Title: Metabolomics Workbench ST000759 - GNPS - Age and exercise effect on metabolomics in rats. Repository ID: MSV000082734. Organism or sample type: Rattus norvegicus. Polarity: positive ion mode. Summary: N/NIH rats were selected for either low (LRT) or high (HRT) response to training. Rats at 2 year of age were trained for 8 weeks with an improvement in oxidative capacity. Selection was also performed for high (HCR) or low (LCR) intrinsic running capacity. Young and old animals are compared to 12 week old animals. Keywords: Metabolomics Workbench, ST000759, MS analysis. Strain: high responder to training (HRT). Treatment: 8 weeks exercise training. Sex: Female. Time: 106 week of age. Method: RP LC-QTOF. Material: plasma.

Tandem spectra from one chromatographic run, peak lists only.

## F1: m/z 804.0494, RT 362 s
m/z:
184.0718 413.2677 620.4722 621.4904 744.4742 745.4802 778.5353 779.5439 783.5745 804.0443
norm. int.:
38 36 31 93 40 100 66 63 38 87

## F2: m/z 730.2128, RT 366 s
m/z:
184.0730 185.0754 718.5839 719.5955
norm. int.:
100 9 3 3

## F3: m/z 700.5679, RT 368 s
m/z:
184.0725 264.2686 282.2795 502.5033 520.5092 538.5204 682.5627 683.4812 700.5775
norm. int.:
6 40 3 13 52 8 100 16 75

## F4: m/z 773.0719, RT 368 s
m/z:
184.0731 478.3345 556.5048 645.4899 680.5030 717.5927 739.5725 740.5732 769.4832 773.0703
norm. int.:
51 5 14 20 25 87 100 12 19 38

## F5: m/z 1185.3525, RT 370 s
m/z:
184.0739 745.4832 780.5462 782.5670 783.5765 784.5803 804.5528 805.5546 806.5670 1185.3446
norm. int.:
9 5 5 100 31 7 48 51 49 73

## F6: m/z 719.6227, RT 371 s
m/z:
184.0730 185.0761 186.0774 701.5861
norm. int.:
100 34 14 5

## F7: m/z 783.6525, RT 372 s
m/z:
86.0977 124.9998 184.0727 184.9618 185.0750 496.3392 497.3433 781.0753
norm. int.:
4 10 100 5 38 3 4 17

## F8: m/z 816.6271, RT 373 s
m/z:
184.0727 758.5692 782.5682 783.5748
norm. int.:
16 100 3 3

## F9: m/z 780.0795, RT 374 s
m/z:
184.0732 185.0766 721.4808 758.5690 759.5729 760.5798
norm. int.:
47 5 6 66 100 54

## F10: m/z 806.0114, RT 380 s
m/z:
184.0733 185.0759 622.4933 746.4738 747.4959 780.5509 781.5593 784.5856 785.5877 786.5942
norm. int.:
71 6 9 5 6 23 19 65 100 48

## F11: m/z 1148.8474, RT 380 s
m/z:
184.0728 721.4734 746.5695 758.5706 759.5721 780.5504 781.5502 1148.8431
norm. int.:
6 3 5 100 23 50 26 60

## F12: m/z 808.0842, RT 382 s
m/z:
184.0736 624.5048 748.4948 784.5853 785.5887 806.5672
norm. int.:
100 3 4 5 4 5

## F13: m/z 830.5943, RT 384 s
m/z:
146.9817 184.0732 625.5191 647.5007 771.4944 772.5877
norm. int.:
4 8 8 91 100 10

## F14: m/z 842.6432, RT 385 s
m/z:
184.0732 659.5001 783.4919 784.5864 842.6318
norm. int.:
11 5 6 100 18

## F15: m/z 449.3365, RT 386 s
m/z:
59.0627 84.0821 350.3491 449.3394
norm. int.:
60 2 11 100

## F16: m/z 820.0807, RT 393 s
m/z:
184.0732 636.5052 760.4970 761.5854 806.5693 807.5766 808.5864 809.5874 811.6085 820.0711
norm. int.:
100 41 34 17 11 9 52 44 9 47

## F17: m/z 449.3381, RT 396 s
m/z:
59.0628 166.0949 350.3437 414.2903 432.3963 449.3405
norm. int.:
47 2 10 1 8 100

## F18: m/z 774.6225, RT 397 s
m/z:
184.0729 185.0762 186.0771 385.2745 390.2768 508.2816 633.5240 772.1150
norm. int.:
100 30 12 59 31 4 19 4

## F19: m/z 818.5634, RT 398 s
m/z:
184.0728 635.5021 759.4952 760.5859
norm. int.:
43 5 5 100

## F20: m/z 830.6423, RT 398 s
m/z:
184.0729 647.5014 771.4937 772.5866
norm. int.:
14 14 16 100

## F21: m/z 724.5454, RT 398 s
m/z:
203.1798 266.2870 269.2267 279.2704 361.2757 364.2627 484.2854 583.5099 706.5233
norm. int.:
5 5 4 4 100 62 10 38 5

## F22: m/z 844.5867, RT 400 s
m/z:
184.0733 661.5165 760.5871 761.5897 785.5101 786.6008 835.6104 836.6094 844.5889
norm. int.:
14 3 10 50 4 15 5 4 100

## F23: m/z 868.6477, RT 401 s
m/z:
184.0744 810.6002 868.6532
norm. int.:
12 100 24

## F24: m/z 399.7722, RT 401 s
m/z:
86.0980 163.0137 295.1943 321.2105 399.7691
norm. int.:
3 3 19 100 40

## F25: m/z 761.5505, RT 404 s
m/z:
86.0981 125.0002 184.0733 185.0757 497.3434 759.1650
norm. int.:
4 9 100 43 3 14

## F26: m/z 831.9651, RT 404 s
m/z:
184.0737 185.0768 810.6016 811.6017 812.6096
norm. int.:
44 4 69 100 47

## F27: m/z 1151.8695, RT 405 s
m/z:
184.0746 524.3608 723.4774 760.5870 761.5893 782.5688 783.5748 834.5982 1151.8589
norm. int.:
9 5 4 100 80 77 55 51 76

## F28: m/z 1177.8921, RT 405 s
m/z:
184.0715 760.5883 761.5883 762.6039 782.5645 786.6061 808.5711 810.5975 834.6042 835.6088
norm. int.:
10 100 50 9 10 8 7 6 67 38

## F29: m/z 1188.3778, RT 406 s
m/z:
723.4980 760.5872 782.5612 782.5875 783.5719 783.5959 810.6027 834.6006 856.5812 1188.3688
norm. int.:
6 56 55 22 13 8 6 35 59 100

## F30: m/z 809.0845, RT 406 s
m/z:
184.0729 625.5198 673.5179 749.5142 760.5890 761.5890 782.5676 783.5721 797.5192 809.0820
norm. int.:
100 10 6 10 39 29 38 27 8 23

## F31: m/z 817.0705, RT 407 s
m/z:
184.0720 479.3313 504.3399 506.3724 507.3563 757.5231 782.5708 806.5671 813.4858 817.0702
norm. int.:
11 3 4 5 4 3 6 3 4 100

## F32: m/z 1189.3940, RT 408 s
m/z:
760.5687 760.5999 782.5613 786.5973 808.5530 808.5817 810.6059 832.5916 833.5981 1189.3812
norm. int.:
15 21 34 48 16 37 100 48 21 73

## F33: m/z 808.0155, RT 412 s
m/z:
184.0727 185.0766 786.6014 787.6054 788.6044
norm. int.:
37 4 69 100 52

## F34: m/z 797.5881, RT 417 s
m/z:
184.0727 625.5169 628.5363 749.5074 786.5989
norm. int.:
49 10 4 15 100

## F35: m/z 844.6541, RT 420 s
m/z:
184.0730 786.6003 844.6533
norm. int.:
10 100 20

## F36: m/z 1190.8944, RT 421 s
m/z:
184.0717 259.1692 774.5988 786.6005 787.6027 808.5840 809.5833 812.6122 1117.7214 1190.8809
norm. int.:
5 3 3 41 20 50 29 3 2 100

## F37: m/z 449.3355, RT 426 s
m/z:
59.0625 350.3523 449.3370
norm. int.:
80 6 100

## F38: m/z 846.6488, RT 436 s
m/z:
184.0726 763.6044 788.6177 846.6547
norm. int.:
13 4 100 44

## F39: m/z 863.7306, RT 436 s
m/z:
184.0731 185.0770 579.5341 762.6011 763.6102
norm. int.:
47 4 5 100 3

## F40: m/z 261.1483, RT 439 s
m/z:
88.1159 98.9763 140.0017 141.0079 141.0374 159.0414 201.0674
norm. int.:
10 100 45 18 30 19 7

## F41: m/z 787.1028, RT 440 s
m/z:
184.0729 185.0759 762.5981 763.6075 784.5780 785.5919 787.0984
norm. int.:
100 6 6 5 8 4 5

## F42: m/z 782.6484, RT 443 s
m/z:
184.0731 264.2686 584.5770 599.5041 602.5873 620.5964 640.5693 641.5753 723.4948 764.6408
norm. int.:
100 17 10 8 39 6 5 60 13 84

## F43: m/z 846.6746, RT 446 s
m/z:
184.0730 788.6166 846.6675
norm. int.:
10 100 25

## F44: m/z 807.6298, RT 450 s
m/z:
184.0736 185.0760 579.5317 624.5088 624.5695 666.5958 748.4913 748.5662 804.5425 807.6334
norm. int.:
16 2 2 2 11 3 1 21 1 100

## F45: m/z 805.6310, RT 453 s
m/z:
143.1165 143.1533 184.0732 413.2670 414.2704 415.2730 622.5988 746.4822 746.6008 800.6694
norm. int.:
28 31 42 60 78 43 24 43 100 25

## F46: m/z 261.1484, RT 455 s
m/z:
98.9731 99.9842 102.1284 141.0341 141.0392 141.0646 159.0368 201.0656 201.1199
norm. int.:
100 46 28 22 49 11 93 46 26

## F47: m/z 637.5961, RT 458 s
m/z:
337.2732 338.2775 339.2889 340.2927 602.5219 620.5331
norm. int.:
25 34 34 37 100 29

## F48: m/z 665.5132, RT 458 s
m/z:
440.2044 441.2110 496.2701 497.2728 552.3331 553.3341 566.5707 608.3940 609.3994 665.5042
norm. int.:
2 2 6 8 4 9 3 4 15 100

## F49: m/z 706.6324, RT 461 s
m/z:
88.1133 413.2613 565.5572 706.6287
norm. int.:
8 4 100 12

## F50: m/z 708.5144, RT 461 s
m/z:
88.1103 495.2672 551.3276 566.5608 567.5518 567.5718 607.3879 663.4521 708.5060
norm. int.:
5 22 17 2 8 3 25 61 100

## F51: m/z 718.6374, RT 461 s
m/z:
83.0877 100.1120 102.1319 184.0742 185.0798 577.5640 611.2809
norm. int.:
9 76 6 100 19 36 11

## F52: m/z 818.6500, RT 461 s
m/z:
184.0729 185.0758 186.0779 187.0772 759.5488 759.6021 760.5881 775.5242 800.6595 813.6868
norm. int.:
30 8 8 4 3 5 100 4 4 6

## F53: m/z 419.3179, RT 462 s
m/z:
71.0856 88.1141 127.1449 127.1516 149.0197 162.9432 184.0741 293.1728 401.2621 419.3217
norm. int.:
5 3 3 7 44 5 2 2 8 100

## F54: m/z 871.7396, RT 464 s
m/z:
184.0730 813.6876 871.7398
norm. int.:
16 100 17

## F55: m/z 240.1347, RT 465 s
m/z:
84.0805 85.0413 111.0528 127.0869 163.0841 180.1175 198.0949 223.1123 223.1523 240.1374
norm. int.:
4 36 4 69 7 4 13 7 5 100

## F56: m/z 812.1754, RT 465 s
m/z:
184.0729 626.5935 627.5906 752.5707 787.6730 788.6785 793.6810 809.6524 810.6572 812.1639
norm. int.:
91 19 16 13 44 59 19 87 82 100

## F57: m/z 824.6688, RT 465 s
m/z:
184.0731 630.6274 641.5356 652.6031 765.5358 776.5897 813.6844
norm. int.:
57 3 3 17 5 22 100

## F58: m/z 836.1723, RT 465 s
m/z:
652.6003 653.6069 776.5931 777.5976 836.1732
norm. int.:
74 13 100 20 16

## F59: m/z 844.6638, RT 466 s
m/z:
184.0730 682.6394 785.5480 786.6015
norm. int.:
11 7 7 100

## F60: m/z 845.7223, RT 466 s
m/z:
184.0730 758.5681 787.5931 787.6693
norm. int.:
19 6 11 100

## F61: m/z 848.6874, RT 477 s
m/z:
184.0728 667.6454 668.6458 685.6551 686.6570 761.5912 789.4816 789.5667 790.6307
norm. int.:
20 3 8 6 19 4 5 9 100

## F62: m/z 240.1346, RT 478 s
m/z:
85.0412 127.0849 149.0237 153.1060 163.0718 183.1094 198.0897 198.1329 223.1164 240.1343
norm. int.:
27 62 4 8 5 3 9 4 7 100

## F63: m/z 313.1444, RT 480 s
m/z:
88.1137 91.0547 149.0236 205.0821 229.1204 239.0611 255.1343 296.1321 313.1414
norm. int.:
3 88 100 32 5 4 6 5 46

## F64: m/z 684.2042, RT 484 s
m/z:
147.0649 207.0324 221.0845 266.9979 281.0510 341.0185 355.0711 400.9864 429.0895 684.2036
norm. int.:
2 4 7 3 5 23 16 3 35 100

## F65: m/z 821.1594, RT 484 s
m/z:
618.6132 818.0534 821.1597
norm. int.:
7 6 100

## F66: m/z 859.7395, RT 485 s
m/z:
184.0732 758.5637 783.6748 801.6869 859.7380
norm. int.:
15 5 5 100 46

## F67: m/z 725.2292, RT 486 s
m/z:
59.0631 335.1014 335.1233 413.2615 413.2835 643.5370 643.5566 665.4550 725.2249
norm. int.:
15 8 59 22 6 9 11 29 100

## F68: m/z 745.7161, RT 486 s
m/z:
184.0698 262.2532 264.2692 280.2602 604.5361 610.5983 628.6028 644.5235 646.6194 745.7184
norm. int.:
4 16 12 4 6 9 100 5 30 41

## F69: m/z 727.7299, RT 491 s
m/z:
88.1122 358.2038 369.3457 453.3538 454.3594 551.5209 552.5070 640.6189 640.6389 727.7299
norm. int.:
29 17 12 25 51 11 48 41 14 100

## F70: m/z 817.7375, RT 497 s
m/z:
184.0725 185.0754 186.0770 799.6970 815.0938
norm. int.:
100 38 15 10 4

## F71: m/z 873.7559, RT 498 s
m/z:
184.0727 815.7008 873.7546
norm. int.:
15 100 21

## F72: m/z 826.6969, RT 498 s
m/z:
184.0722 654.6149 778.6082 815.6984
norm. int.:
22 10 28 100

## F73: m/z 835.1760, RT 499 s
m/z:
184.0721 614.6245 615.6308 632.6295 633.6380 805.6364 835.1746
norm. int.:
1 2 1 3 2 4 100

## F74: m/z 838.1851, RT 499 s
m/z:
654.6154 655.6192 778.6083 779.6134 838.1811
norm. int.:
69 10 100 24 19

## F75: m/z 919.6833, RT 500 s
m/z:
654.6165 778.6088 834.6831 837.6808 919.6841
norm. int.:
5 15 12 67 100

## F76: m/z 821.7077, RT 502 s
m/z:
608.6249 638.6426 762.6339 763.6032 821.7082
norm. int.:
1 6 20 1 100

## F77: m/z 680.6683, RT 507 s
m/z:
59.0624 381.3109 439.2188 495.2659 551.3283 604.5867 607.3907 662.6401 663.4515 680.6666
norm. int.:
10 1 1 7 5 1 10 2 31 100

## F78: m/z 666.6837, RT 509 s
m/z:
262.2508 280.2607 339.2913 341.3035 367.3184 369.3448 630.6239 631.5681 648.6304 649.5765
norm. int.:
5 4 42 4 42 11 4 100 46 15

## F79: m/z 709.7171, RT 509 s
m/z:
59.0636 88.1127 236.2359 264.2680 341.2554 604.6276 622.5927 656.5551 664.4543 709.7103
norm. int.:
5 25 2 5 1 2 4 2 17 100

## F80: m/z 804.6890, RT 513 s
m/z:
100.1130 184.0721 413.2646 414.2695 621.4811 745.4700 745.4939
norm. int.:
5 10 100 92 10 5 6

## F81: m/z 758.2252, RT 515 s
m/z:
147.0652 184.0724 221.0837 281.0512 341.0182 355.0700 415.0373 429.0878 503.1082 758.2224
norm. int.:
2 1 3 16 7 5 5 9 12 100

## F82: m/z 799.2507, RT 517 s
m/z:
59.0633 149.0217 184.0737 279.1585 391.2851 392.2861 739.5558 760.5800 781.5574 799.2488
norm. int.:
8 8 8 2 21 24 3 3 3 100

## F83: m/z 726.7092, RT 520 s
m/z:
59.0629 88.1129 89.1163 357.2005 358.2011 369.3486 370.3477 372.3641 619.6190 668.6549
norm. int.:
19 100 4 21 16 11 7 6 5 5

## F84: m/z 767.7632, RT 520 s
m/z:
88.1138 132.1383 632.6173 650.6484 668.6604 685.6412 707.4987 707.5370 708.5111 767.7573
norm. int.:
29 55 5 47 100 5 6 7 6 84

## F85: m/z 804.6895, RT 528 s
m/z:
184.0729 413.2666 414.2702 621.4841 745.4731 804.6799
norm. int.:
6 98 100 6 5 64

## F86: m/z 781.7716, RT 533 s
m/z:
132.1378 184.0734 476.3303 598.4843 682.6619 682.6829 699.6473 722.4804 746.6245 781.7745
norm. int.:
99 10 4 8 4 4 4 10 26 100

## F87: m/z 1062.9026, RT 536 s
m/z:
413.2667 672.6245 1045.8398 1062.9022
norm. int.:
12 100 5 55

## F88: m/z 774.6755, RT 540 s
m/z:
88.1123 184.0738 207.0323 221.0855 296.1108 371.1282 397.3879 443.1398 756.5493 774.6703
norm. int.:
14 22 3 3 3 3 3 3 3 100

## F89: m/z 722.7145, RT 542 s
m/z:
59.0627 369.3526 370.3571 425.3653 581.5359 646.6442 686.6723 704.6944 705.5089 722.7115
norm. int.:
9 4 2 2 2 3 2 6 2 100

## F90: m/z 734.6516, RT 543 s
m/z:
88.1130 184.0723 339.2866 356.9780 369.3493 397.3983 575.5041 609.2540 699.6043 699.6276
norm. int.:
55 100 9 11 11 11 12 16 12 10

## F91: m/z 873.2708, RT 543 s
m/z:
59.0620 125.0014 184.0738 599.5236 760.2385 786.5930 811.4042 856.7153 873.2629
norm. int.:
4 1 7 1 2 5 1 1 100

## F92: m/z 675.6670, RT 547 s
m/z:
360.3522 640.6279 675.6659
norm. int.:
22 100 10

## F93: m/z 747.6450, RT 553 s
m/z:
59.0622 88.1121 89.1150 102.1258 184.0714 640.6360 641.6333 681.6218 687.6274 747.6374
norm. int.:
7 19 5 2 4 3 3 9 9 100

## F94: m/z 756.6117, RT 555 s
m/z:
184.0722 337.2424 366.1433 397.2925 696.5850 756.6085
norm. int.:
1 21 1 2 35 100

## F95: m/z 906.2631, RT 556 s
m/z:
221.0826 281.0495 295.0980 341.0188 355.0685 369.1205 400.9810 429.0887 503.1068 906.2580
norm. int.:
4 3 1 4 11 1 1 15 2 100

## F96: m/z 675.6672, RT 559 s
m/z:
360.3531 640.6305 675.6655
norm. int.:
15 100 13

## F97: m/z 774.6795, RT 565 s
m/z:
88.1122 184.0721 518.4881 520.5095 687.5807 689.5778 739.6561 756.5481 756.7200 774.6741
norm. int.:
13 4 1 3 1 2 1 4 1 100

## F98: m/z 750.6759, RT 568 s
m/z:
88.1126 477.3893 479.4002 549.4882 577.5223 715.5943 748.1678 750.6697
norm. int.:
32 1 1 1 1 2 1 100

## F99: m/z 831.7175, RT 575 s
m/z:
59.0638 184.0735 413.2610 441.3128 529.4337 575.5013 648.4919 664.5269 772.4943 831.7115
norm. int.:
4 6 3 2 3 2 1 1 4 100

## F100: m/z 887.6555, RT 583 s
m/z:
88.1106 574.4930 575.5029 576.5049 600.5018 602.5178 786.5986 870.7252 871.6957 887.6528
norm. int.:
1 1 13 28 1 1 2 7 2 100
